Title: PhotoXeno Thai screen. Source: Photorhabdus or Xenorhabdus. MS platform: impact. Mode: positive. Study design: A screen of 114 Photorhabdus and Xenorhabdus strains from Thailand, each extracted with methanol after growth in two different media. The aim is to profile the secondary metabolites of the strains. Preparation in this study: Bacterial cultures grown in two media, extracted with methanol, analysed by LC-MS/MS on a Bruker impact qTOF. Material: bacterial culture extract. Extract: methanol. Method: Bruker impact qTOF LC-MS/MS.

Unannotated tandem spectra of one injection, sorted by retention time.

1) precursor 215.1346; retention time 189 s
mz,intensity
95.058,10
105.044,7
105.068,19
110.071,33
114.089,15
116.070,27
117.057,10
120.079,8
125.070,10
129.102,16
130.065,12
131.002,8
134.956,13
139.084,8
141.058,8
146.060,10
154.071,13
167.157,10
168.080,11
189.071,10
191.085,100
192.093,46

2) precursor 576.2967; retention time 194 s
mz,intensity
110.071,7
120.079,5
155.092,4
215.138,4
217.120,19
229.154,5
235.118,4
245.129,16
266.125,11
314.171,69
315.155,7
315.174,11
331.161,13
350.139,5
363.178,12
405.722,7
419.719,17
420.221,8
428.213,20
429.216,5
468.246,8
576.300,100

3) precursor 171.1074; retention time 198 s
mz,intensity
97.004,60
99.010,43
103.052,45
104.060,38
104.996,35
105.042,32
108.012,43
110.057,54
110.095,42
113.034,37
115.053,40
116.003,49
117.061,57
120.079,38
121.078,49
128.002,42
128.063,100
130.064,94
136.086,35
143.084,38
169.026,34
169.077,74

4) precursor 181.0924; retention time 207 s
mz,intensity
97.076,8
98.059,10
108.066,5
110.070,5
113.034,4
120.080,7
121.074,6
122.083,8
125.070,100
135.090,14
136.095,4
153.102,8
154.104,5

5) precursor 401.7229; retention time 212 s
mz,intensity
129.102,14
130.049,11
136.075,21
147.076,35
181.133,7
183.149,6
227.103,13
233.128,9
244.129,100
245.132,10
261.123,8
281.197,8
299.208,24
396.260,8

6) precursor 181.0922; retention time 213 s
mz,intensity
97.968,4
98.060,7
107.060,6
109.075,4
110.072,6
122.083,6
125.070,100
126.074,11
135.091,15
136.097,8
153.103,11

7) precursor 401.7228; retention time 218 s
mz,intensity
110.070,6
119.049,6
120.079,6
129.102,24
130.050,9
136.061,100
136.074,100
137.063,6
137.077,7
147.044,7
147.076,25
181.097,8
213.015,9
215.138,5
217.119,6
227.102,10
240.134,6
244.129,71
244.164,6
245.131,7
299.209,8
388.684,5

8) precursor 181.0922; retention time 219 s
mz,intensity
97.075,9
97.967,17
98.060,11
98.975,6
108.067,11
110.070,23
112.110,21
114.089,6
118.941,7
120.067,7
120.079,10
121.076,10
122.082,10
125.070,100
126.072,8
128.057,6
135.091,55
136.096,17
140.107,6
153.102,13
154.034,6
154.105,6

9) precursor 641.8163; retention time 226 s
mz,intensity
217.118,20
244.129,4
269.107,12
314.171,74
315.174,12
332.146,4
363.177,4
380.171,12
380.673,5
397.166,8
428.698,4
471.243,4
485.240,10
485.741,6
533.766,6
534.267,4
573.312,3
641.822,100

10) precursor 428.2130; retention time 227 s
mz,intensity
101.070,8
183.149,10
199.107,6
211.144,13
217.118,36
269.106,13
296.161,12
302.144,7
314.171,23
314.832,7
316.186,13
324.655,9
356.180,10
366.174,6
380.171,56
380.673,22
381.173,8
397.165,7
422.214,100
422.882,27
423.216,8
428.218,8

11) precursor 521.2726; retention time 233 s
mz,intensity
102.054,6
110.070,15
129.101,17
197.128,6
199.106,5
201.123,24
211.145,6
213.123,9
217.118,58
227.112,11
229.118,25
243.134,12
244.093,7
244.129,100
245.113,24
245.185,8
279.135,13
314.171,50
315.173,7
358.162,6
443.216,6
521.277,57

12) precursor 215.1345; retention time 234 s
mz,intensity
95.060,9
98.059,9
103.054,45
105.070,7
109.064,5
110.070,7
113.035,13
118.061,6
118.086,10
120.080,100
121.086,12
134.073,6
138.126,6
140.049,9
141.052,6
165.108,6
167.061,11
185.073,8
189.070,13
190.076,6
191.085,47
192.093,17
